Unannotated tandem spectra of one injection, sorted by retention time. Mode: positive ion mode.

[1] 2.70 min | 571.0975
279.0902	4
293.0134	15
301.0729	100
302.0758	15
303.0708	5

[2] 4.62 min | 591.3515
233.1324	14
278.1902	100
279.1935	22

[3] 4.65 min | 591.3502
233.1326	13
234.1366	3
278.1904	100
279.1929	23

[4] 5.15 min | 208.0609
70.9818	11
98.9767	10
149.0146	18
167.0248	9
184.1122	100
186.1211	9

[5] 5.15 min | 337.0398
130.9994	8
149.0132	9
151.0032	4
184.1125	4
212.1050	16
213.1073	6
268.0968	100
269.1010	15
276.0909	8
284.0904	4
286.1073	8
287.1128	6
294.0998	5
310.0743	8
316.0878	10
319.0965	24
328.1001	80
329.1039	5
334.0972	16

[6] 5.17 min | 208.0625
84.9587	10
156.0786	11
184.1108	100
185.1146	13

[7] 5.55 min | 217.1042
56.9669	7
103.0070	7
121.0154	5
156.0816	5
184.1119	90
185.1138	13
190.0502	3
212.1069	100
213.1095	9

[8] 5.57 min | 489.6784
268.0968	31
269.1005	6
276.0905	3
305.0823	5
314.0862	24
319.0975	16
328.1017	51
329.1042	5
333.1131	42
334.1105	5
342.1174	100
343.1200	12
388.1071	8
489.6783	8

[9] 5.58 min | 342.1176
184.1111	5
212.1067	10
240.0699	3
258.0821	3
268.0969	100
269.1002	16
276.0902	9
286.1073	6
294.0981	7
298.0775	3
314.0866	11
316.0851	7
319.1009	4
328.1010	12
334.0973	8
342.1179	9

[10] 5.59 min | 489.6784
268.0969	34
269.0997	6
276.0907	4
294.1011	3
305.0819	6
314.0862	27
316.0858	3
319.0977	16
328.1018	52
329.1043	5
333.1131	42
334.1087	5
342.1175	100
343.1203	11
388.1071	9
489.6790	7

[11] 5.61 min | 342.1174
184.1116	7
212.1082	14
213.1126	5
258.0805	8
268.0964	100
269.1006	24
270.0993	3
276.0921	13
286.1043	6
294.1010	16
298.0762	7
305.0847	4
314.0851	21
316.0861	8
319.0959	3
328.1035	13
333.1129	5
334.0951	14
335.1034	3
342.1195	9

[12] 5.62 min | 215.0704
103.0076	17
184.1116	100
185.1132	14
196.1116	5
212.1077	74
213.1094	16

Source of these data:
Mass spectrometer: impact
Run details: method: C18 RP-UHPLC, Bruker Maxis Impact, positive mode LC-MS/MS; run type: pooled QC
Tags: GNPS, Metabolomics, mus musculus
